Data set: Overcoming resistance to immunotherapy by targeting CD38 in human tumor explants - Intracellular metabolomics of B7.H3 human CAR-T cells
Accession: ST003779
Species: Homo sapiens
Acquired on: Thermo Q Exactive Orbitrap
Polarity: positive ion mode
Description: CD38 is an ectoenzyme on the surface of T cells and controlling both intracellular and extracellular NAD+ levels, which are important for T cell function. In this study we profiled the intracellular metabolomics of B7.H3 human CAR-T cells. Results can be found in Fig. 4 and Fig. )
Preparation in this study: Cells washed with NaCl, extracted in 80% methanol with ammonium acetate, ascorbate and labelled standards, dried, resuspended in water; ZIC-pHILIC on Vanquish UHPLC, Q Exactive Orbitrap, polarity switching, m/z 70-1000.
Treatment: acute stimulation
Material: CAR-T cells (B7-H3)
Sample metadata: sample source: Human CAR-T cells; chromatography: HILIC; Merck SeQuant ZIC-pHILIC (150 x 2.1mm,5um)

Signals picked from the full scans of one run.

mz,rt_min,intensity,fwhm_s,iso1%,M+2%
130.159,16.96,2.9e6,178,-,-
163.072,16.96,2.2e6,25,6,-
164.103,16.96,8.0e5,36,-,-
261.121,16.96,5.1e5,179,-,-
75.055,17.20,4.7e5,28,-,-
194.118,17.22,4.3e5,12,-,-
143.040,17.26,8.7e5,195,-,-
105.066,17.32,5.8e5,26,-,-
165.080,17.32,4.6e5,10,-,-
374.904,17.32,4.6e5,115,-,-
194.118,17.36,3.4e5,12,-,-
165.080,17.44,7.8e5,17,-,-
139.018,17.46,6.0e5,7,-,-
97.992,17.46,3.9e5,6,-,-
186.944,17.46,2.9e5,7,-,-
130.159,17.50,2.8e6,11,-,-
135.077,17.50,1.1e6,21,5,-
98.071,17.50,8.5e5,10,-,-
148.061,17.52,1.3e6,31,-,-
166.085,17.52,7.8e5,21,-,-
147.077,17.52,4.0e5,23,-,-
165.093,17.56,5.4e5,13,-,-
200.201,17.58,2.2e6,5,10,-
88.076,17.58,1.8e6,204,-,-
146.165,17.58,1.1e6,37,-,-
81.045,17.58,7.3e5,5,-,-
144.139,17.58,6.4e5,13,-,-
95.061,17.58,5.1e5,5,-,-
184.206,17.58,4.7e5,6,-,-
90.092,17.58,4.4e5,5,-,-
220.183,17.58,3.7e5,6,-,-
230.212,17.58,3.5e5,13,-,-
247.202,17.58,3.0e5,25,-,-
194.115,17.62,1.3e6,15,6,-
269.061,17.62,7.7e5,24,-,-
165.082,17.62,6.8e5,14,-,-
191.084,17.62,4.9e5,17,-,-
250.178,17.62,3.5e5,9,-,-
130.958,17.64,4.8e5,5,-,-
234.077,17.71,2.1e6,35,-,-
128.992,17.73,9.3e5,5,-,-
286.928,17.73,2.9e5,33,-,-
128.937,17.77,5.3e5,14,-,-
771.785,17.79,3.5e5,20,-,-
128.946,17.81,6.9e5,18,-,-
128.968,17.81,5.1e5,13,-,-
623.829,17.81,5.0e5,16,-,-
634.821,17.81,4.9e5,15,-,-
801.815,17.81,4.1e5,17,-,-
128.942,17.81,4.0e5,23,-,-
917.767,17.81,3.5e5,16,-,-
685.829,17.83,7.3e5,11,-,-
605.793,17.83,6.6e5,13,-,-
655.833,17.83,6.0e5,9,61,-
729.794,17.83,4.8e5,20,-,-
813.775,17.83,4.4e5,10,-,-
612.838,17.83,4.4e5,16,-,-
381.904,17.83,3.8e5,7,-,-
166.975,17.83,3.5e5,7,-,-
678.772,17.83,3.3e5,24,-,-
435.856,17.83,3.2e5,17,-,-
510.852,17.83,3.1e5,13,-,-
357.909,17.83,3.1e5,14,-,-
720.776,17.85,3.0e6,17,-,-
354.896,17.85,2.4e6,21,-,-
764.739,17.85,2.2e6,16,-,-
698.767,17.85,1.4e6,17,-,-
844.777,17.85,1.4e6,17,-,-
541.821,17.85,7.0e5,15,-,-
866.728,17.85,6.6e5,8,-,-
102.974,17.85,6.0e5,11,-,-
932.704,17.85,6.0e5,16,-,-
519.839,17.85,5.0e5,16,-,-
625.789,17.85,4.9e5,23,-,-
954.684,17.85,4.8e5,13,-,-
855.766,17.85,4.3e5,8,-,-
104.008,17.85,3.8e5,13,-,-
583.811,17.85,3.2e5,20,-,-
761.796,17.85,3.0e5,18,-,-
142.967,17.85,3.0e5,17,-,-
297.922,17.85,3.0e5,22,-,-
906.778,17.87,2.2e6,16,-,-
804.759,17.87,2.0e6,17,15,-
242.285,17.87,1.5e6,23,20,-
826.740,17.87,1.4e6,15,-,-
864.785,17.87,8.2e5,16,-,-
581.839,17.87,6.6e5,14,-,-
718.803,17.87,6.5e5,14,-,-
990.759,17.87,5.9e5,15,-,-
687.802,17.87,5.1e5,7,-,-
561.829,17.87,4.7e5,14,-,-
645.812,17.87,4.4e5,13,-,-
504.851,17.87,3.1e5,15,-,-
212.936,17.88,2.9e6,23,-,-
738.813,17.88,2.9e6,17,17,-
800.813,17.88,2.6e6,18,-,-
884.795,17.88,1.7e6,20,-,-
694.849,17.88,1.7e6,20,-,-
928.760,17.88,1.4e6,13,-,-
234.906,17.88,1.2e6,23,-,-
464.859,17.88,9.8e5,16,-,-
811.803,17.88,9.5e5,11,-,-
105.043,17.88,8.9e5,24,-,-
791.794,17.88,7.5e5,17,-,-
707.812,17.88,6.6e5,10,-,-
875.776,17.88,5.7e5,14,-,-
340.904,17.88,5.6e5,16,-,-
656.803,17.88,5.4e5,13,-,-
802.785,17.88,5.1e5,16,-,-
870.703,17.88,5.0e5,18,-,-
946.794,17.88,4.3e5,14,-,-
292.921,17.88,4.3e5,21,-,-
601.848,17.88,4.1e5,20,-,-
862.812,17.88,3.6e5,21,-,-
234.822,17.88,3.2e5,20,-,-
822.795,17.90,2.8e6,15,-,-
760.794,17.90,1.8e6,18,-,-
610.866,17.90,1.3e6,21,-,-
778.831,17.90,1.1e6,20,-,-
968.778,17.90,8.9e5,18,-,-
128.938,17.90,8.7e5,11,-,-
853.794,17.90,7.5e5,17,-,-
769.813,17.90,7.4e5,15,-,-
727.822,17.90,6.5e5,15,-,-
128.944,17.90,6.3e5,13,-,-
895.786,17.90,5.2e5,10,-,-
106.972,17.90,4.8e5,17,-,-
643.839,17.90,4.6e5,18,-,-
674.838,17.90,4.3e5,16,-,-
886.765,17.90,4.1e5,20,-,-
539.848,17.90,3.3e5,16,-,-
782.776,17.92,2.8e6,17,-,-
128.947,17.92,2.6e6,16,-,-
742.758,17.92,1.3e6,17,-,-
382.879,17.92,1.1e6,21,-,-
234.908,17.92,1.1e6,24,-,-
665.821,17.92,7.8e5,14,-,-
234.902,17.92,7.0e5,21,-,-
696.821,17.92,6.2e5,15,-,-
758.821,17.92,5.8e5,7,-,-
466.842,17.92,4.5e5,16,-,-
910.722,17.92,4.4e5,17,-,-
531.833,17.92,4.2e5,18,-,-
317.916,17.92,3.9e5,18,-,-
526.833,17.92,3.8e5,21,-,-
603.821,17.92,3.8e5,22,-,-
168.954,17.92,3.8e5,17,-,-
572.807,17.92,3.7e5,21,-,-
721.778,17.92,3.2e5,10,-,-
667.794,17.92,3.2e5,17,-,-
128.960,17.94,2.1e6,23,-,-
398.886,17.94,1.8e6,21,-,-
128.915,17.94,1.3e6,16,-,-
274.898,17.94,7.7e5,20,-,-
128.970,17.94,6.7e5,9,-,-
358.918,17.94,6.3e5,24,-,-
833.786,17.94,6.3e5,16,-,-
509.851,17.94,5.1e5,17,-,-
499.829,17.94,5.0e5,18,-,-
234.934,17.94,4.4e5,23,-,-
593.833,17.94,4.3e5,21,-,-
711.757,17.94,3.2e5,18,-,-
731.753,17.94,3.1e5,16,-,-
253.932,17.94,3.0e5,16,-,-
212.033,17.96,8.8e5,26,-,-
780.804,17.96,7.9e5,14,-,-
749.803,17.96,6.9e5,16,-,-
169.980,17.96,5.7e5,21,-,-
128.963,17.96,5.3e5,14,-,-
950.739,17.96,4.4e5,23,-,-
717.833,17.96,4.3e5,17,54,-
699.797,17.96,4.1e5,18,-,-
488.870,17.96,3.7e5,17,-,-
168.938,17.96,3.6e5,14,-,-
842.803,17.96,3.5e5,14,-,-
442.902,17.96,3.2e5,22,-,-
550.839,17.96,3.2e5,22,-,-
634.852,17.96,3.1e5,23,-,-
84.964,17.96,2.9e5,18,-,-
83.061,17.98,1.0e6,24,-,-
128.971,17.98,4.3e5,13,-,-
128.993,18.00,1.1e6,17,-,-
128.949,18.04,2.5e6,6,-,-
140.972,18.15,5.7e5,20,-,-
180.964,18.15,5.2e5,35,-,-
356.856,18.19,2.2e6,14,4,7
396.849,18.19,1.5e6,13,4,7
462.821,18.19,8.5e5,12,-,-
502.814,18.19,4.8e5,13,-,-
568.786,18.19,4.8e5,13,-,-
224.913,18.19,3.8e5,15,-,-
440.839,18.19,3.5e5,12,-,-
334.874,18.21,6.7e5,12,-,-
418.857,18.21,4.2e5,13,-,-
124.087,18.23,2.9e6,6,6,-
184.920,18.23,2.6e6,13,-,-
202.217,18.23,2.4e6,141,-,-
200.201,18.23,1.1e6,119,15,-
81.045,18.23,5.3e5,6,-,-
146.154,18.23,5.0e5,117,-,-
268.903,18.23,4.0e5,13,-,-
95.061,18.23,3.2e5,7,-,-
90.092,18.23,3.1e5,7,-,-
78.956,18.29,2.0e6,15,-,-
146.926,18.29,1.8e6,18,-,-
412.823,18.29,7.8e5,14,-,-
478.795,18.29,6.1e5,9,-,-
518.788,18.29,3.6e5,8,-,-
584.760,18.29,3.0e5,9,-,-
306.858,18.31,1.5e6,23,-,-
372.830,18.31,9.6e5,23,3,14
266.866,18.35,2.1e6,21,3,13
94.930,18.35,1.5e6,15,-,-
200.894,18.35,9.9e5,15,-,-
428.797,18.35,5.0e5,21,-,-
494.769,18.35,3.7e5,20,-,-
250.051,18.37,2.7e6,24,9,9
282.840,18.37,1.3e6,17,-,-
210.090,18.37,4.7e5,24,11,-
178.874,18.37,4.4e5,14,-,-
216.868,18.37,3.2e5,16,-,-
277.095,18.37,2.9e5,25,15,-
176.876,18.39,2.0e6,14,-,-
388.804,18.39,6.4e5,19,-,-
298.814,18.39,3.7e5,13,-,-
124.087,18.43,2.1e6,5,-,-
98.071,18.43,6.2e5,10,-,-
322.832,18.47,8.8e5,19,-,-
338.806,18.47,3.9e5,14,-,-
404.778,18.47,3.1e5,14,-,-
146.981,18.57,3.0e5,119,-,-
168.946,18.91,6.7e5,35,-,-
228.196,18.95,5.0e5,112,14,-
128.107,18.95,3.8e5,105,-,-
144.982,18.97,6.7e5,116,-,-
194.116,18.97,3.9e5,39,-,-
171.113,19.05,2.4e6,64,-,-
119.090,19.07,3.2e5,114,-,-
124.087,19.17,1.5e6,6,-,-
123.041,19.17,7.7e5,89,14,-
234.918,19.20,2.5e6,5,2,-
274.911,19.20,2.3e6,5,-,-
340.882,19.20,1.4e6,5,-,-
88.076,19.20,9.9e5,95,-,-
380.875,19.20,8.6e5,5,-,-
446.847,19.20,5.5e5,5,-,-
343.145,19.28,8.6e5,33,31,-
124.087,19.40,2.1e6,5,-,-
165.087,19.66,2.5e6,22,-,-
172.134,19.66,2.5e6,95,10,-
239.139,19.66,1.7e6,95,13,-
194.085,19.66,8.1e5,93,-,-
152.048,19.66,6.8e5,104,-,-
149.024,19.66,6.7e5,106,-,-
202.181,19.66,5.9e5,120,11,-
168.139,19.66,4.9e5,104,-,-
136.062,19.66,3.7e5,110,-,-
194.118,19.66,3.7e5,103,-,-
155.107,19.66,3.3e5,104,-,-
241.155,19.66,3.2e5,100,13,-
130.159,19.88,2.6e6,22,-,-
164.067,19.88,4.3e5,41,-,-
109.101,19.88,3.8e5,105,-,-
104.071,19.90,1.3e6,36,5,-
114.092,19.92,1.7e6,93,-,-
190.108,19.92,5.2e5,50,9,-
119.040,19.94,4.8e5,47,-,-
198.001,19.94,4.5e5,74,-,-
143.040,19.96,1.6e6,93,-,-
374.904,19.96,7.6e5,47,15,11
351.938,19.96,5.1e5,44,16,-
261.121,19.96,3.6e5,50,-,-
297.961,19.96,3.6e5,47,-,-
197.017,19.98,4.8e5,47,-,-
296.926,19.98,4.5e5,79,-,-
273.961,19.98,2.9e5,46,-,-
